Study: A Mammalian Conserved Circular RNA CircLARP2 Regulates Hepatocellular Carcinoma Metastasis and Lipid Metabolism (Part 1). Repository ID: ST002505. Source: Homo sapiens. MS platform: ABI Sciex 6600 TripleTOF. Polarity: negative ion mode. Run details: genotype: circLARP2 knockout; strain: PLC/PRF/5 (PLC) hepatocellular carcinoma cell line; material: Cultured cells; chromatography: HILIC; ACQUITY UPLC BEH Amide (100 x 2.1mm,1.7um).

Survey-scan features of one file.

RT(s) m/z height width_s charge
53 214.049 2.5e5 8 -
53 339.142 2.3e5 5 -
53 486.001 2.2e5 4 -
53 302.102 2.2e5 8 -
53 236.093 2.1e5 7 -
53 376.987 2.1e5 7 -
53 535.980 2.1e5 4 -
53 215.005 1.8e5 4 -
53 394.997 1.8e5 4 -
53 287.141 1.7e5 4 -
53 225.000 1.7e5 6 -
53 519.985 1.7e5 3 -
53 637.950 1.6e5 5 -
53 338.868 1.6e5 12 -
53 350.025 1.5e5 5 -
53 321.108 1.5e5 5 -
53 274.973 1.4e5 7 -
53 451.998 1.4e5 3 -
53 353.999 1.2e5 4 -
53 241.039 1.1e5 5 -
54 348.897 9.3e5 7 -
54 484.873 7.4e5 6 -
54 620.848 6.6e5 5 -
54 335.112 6.4e5 4 -
54 280.909 4.7e5 8 -
54 445.077 3.2e5 4 -
54 437.044 3.0e5 5 -
54 840.784 2.1e5 5 -
54 230.065 1.5e5 11 -
54 625.914 1.4e5 4 -
54 459.093 1.4e5 6 -
54 908.771 1.2e5 4 -
54 202.012 1.2e5 6 -
54 497.012 9.2e4 4 -
55 568.836 3.9e5 7 -
55 704.811 3.8e5 6 -
55 636.822 3.4e5 5 -
55 772.798 3.0e5 5 -
55 788.774 2.6e5 6 -
55 804.748 1.2e5 5 -
